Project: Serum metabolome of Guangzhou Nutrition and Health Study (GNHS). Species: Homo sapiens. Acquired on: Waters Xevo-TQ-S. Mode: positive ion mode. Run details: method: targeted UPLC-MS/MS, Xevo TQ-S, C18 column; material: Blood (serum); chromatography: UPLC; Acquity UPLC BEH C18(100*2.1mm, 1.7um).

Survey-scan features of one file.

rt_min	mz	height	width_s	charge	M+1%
9.07	451.300	2.9e4	2	-	-
9.13	387.100	5.1e3	5	-	-
9.14	538.080	6.5e4	3	-	-
9.16	451.300	1.6e4	2	-	-
9.18	401.100	1.6e4	2	-	-
9.21	387.100	3.8e3	3	-	-
9.31	451.300	3.7e6	3	-	-
9.33	401.100	3.4e5	3	-	-
9.37	387.100	1.7e5	3	-	-
9.43	538.080	3.9e3	3	-	-
9.47	435.100	1.3e4	1	-	-
9.52	387.100	5.5e3	4	-	-
9.56	401.100	1.3e4	2	-	-
9.64	451.300	8.1e3	5	-	-
9.66	387.100	1.8e3	2	-	-
9.92	401.100	3.8e6	3	-	-
9.97	479.300	4.7e3	3	-	-
10.00	387.100	1.6e4	5	-	-
10.01	401.100	3.9e7	3	-	-
10.04	435.100	1.9e5	3	-	-
10.04	479.300	2.1e4	2	-	-
10.17	435.100	4.6e3	3	-	-
10.19	387.100	1.4e4	2	-	-
10.20	479.300	4.1e4	3	-	-
10.20	257.100	7.0e3	2	-	-
10.26	538.080	5.0e3	2	-	-
10.31	263.100	1.4e4	4	-	-
10.32	451.300	6.3e3	2	-	-
10.39	387.100	6.8e3	3	-	-
10.40	479.300	1.2e6	2	-	-
10.41	538.080	6.2e3	2	-	-
10.49	401.100	1.8e5	3	-	-
10.51	538.080	2.4e4	1	-	-
10.53	387.100	1.1e6	3	-	-
10.56	561.200	6.1e3	2	-	-
10.56	563.200	3.4e3	2	-	-
10.59	479.300	3.7e3	2	-	-
10.63	538.080	2.1e4	3	-	-
10.66	257.100	1.1e5	3	-	-
10.67	507.200	4.9e4	3	-	-
10.80	435.100	9.0e3	4	-	-
10.82	507.200	1.9e4	4	-	-
10.82	538.080	7.8e3	4	-	-
10.85	401.100	9.1e6	3	-	-
10.85	387.100	5.2e3	3	-	-
10.87	451.300	1.2e4	3	-	-
10.88	257.100	1.4e5	2	-	-
10.91	387.100	3.9e3	2	-	-
10.92	401.100	4.7e6	3	-	-
10.95	507.200	5.6e5	3	-	-
11.04	535.200	1.8e4	2	-	-
11.04	561.200	4.2e3	2	-	-
11.13	583.200	1.7e5	2	-	-
11.15	561.200	6.3e4	3	-	-
11.16	559.200	1.9e6	2	-	-
11.18	451.300	1.9e4	2	-	-
11.19	583.200	2.5e4	1	-	-
11.21	435.100	5.9e3	2	-	-
11.25	401.100	1.1e4	2	-	-
11.26	535.200	4.5e3	2	-	-
11.31	559.200	5.2e4	3	-	-
11.33	401.100	1.4e4	1	-	-
11.33	257.100	2.4e3	2	-	-
11.34	538.200	1.4e7	2	-	-
11.35	535.200	2.6e6	2	-	-
11.37	401.100	1.9e4	3	-	-
11.40	561.200	2.5e6	2	-	-
11.40	563.200	8.1e4	2	-	-
11.40	559.200	3.3e4	3	-	-
11.47	535.200	1.0e4	3	-	-
11.51	507.200	4.1e3	2	-	-
11.51	401.100	1.3e4	3	-	-
11.57	387.100	6.2e3	3	-	-
11.57	263.100	1.0e4	1	-	-
11.58	561.200	4.2e4	2	-	-
11.58	451.300	6.9e3	2	-	-
11.60	538.080	1.9e4	2	-	-
11.62	401.100	6.7e3	3	-	-
11.66	563.200	8.6e5	2	-	-
11.66	538.080	1.7e4	3	-	-
11.69	479.300	7.8e3	6	-	-
11.70	538.200	1.4e4	2	-	-
11.71	538.080	2.2e4	2	-	-
11.73	263.100	9.8e4	2	-	-
11.75	401.100	6.3e3	2	-	-
11.75	535.200	6.5e3	2	-	-
11.76	559.200	4.4e3	3	-	-
11.77	538.200	6.6e3	3	-	-
11.80	401.100	6.5e3	2	-	-
11.82	538.080	7.5e3	1	-	-
11.87	387.100	5.7e4	2	-	-
11.89	507.200	9.1e3	1	-	-
11.93	401.100	1.5e4	2	-	-
12.00	451.300	5.0e3	2	-	-
12.01	399.100	7.4e3	2	-	-
12.01	435.100	4.0e3	2	-	-
12.11	401.100	1.4e4	2	-	-
12.16	435.100	2.5e4	2	-	-
12.17	387.100	4.6e3	2	-	-
12.23	535.200	4.1e3	1	-	-
12.25	451.300	3.9e3	2	-	-
12.25	435.100	1.6e3	1	-	-
12.27	401.100	9.7e3	3	-	-
12.27	387.100	6.6e3	3	-	-
12.34	399.100	2.4e4	2	-	-
12.35	435.100	2.8e3	3	-	-
12.41	399.100	5.2e4	2	-	-
12.41	435.100	8.2e3	1	-	-
12.42	583.200	1.8e3	2	-	-
12.45	451.300	1.4e4	1	-	-
12.46	538.200	2.1e3	2	-	-
12.47	387.100	6.0e3	3	-	-
12.47	401.100	9.3e3	3	-	-
12.49	538.080	7.7e3	3	-	-
12.52	451.300	1.0e4	4	-	-
12.54	399.100	4.2e4	2	-	-
12.55	535.200	2.6e3	1	-	-
12.58	401.100	9.7e3	2	-	-
12.59	435.100	3.6e3	1	-	-
12.66	401.100	4.8e3	1	-	-
12.70	561.200	2.1e3	2	-	-
12.73	435.100	4.1e3	3	-	-
12.79	538.080	7.7e3	2	-	-
12.81	559.200	3.8e3	1	-	-
12.81	583.200	3.6e3	2	-	-
12.83	401.100	7.1e3	4	-	-
12.85	257.100	9.6e3	1	-	-
12.88	435.100	6.3e3	2	-	-
12.89	538.200	7.9e3	2	-	-
12.89	538.080	9.2e3	2	-	-
12.94	447.100	4.6e3	1	-	-
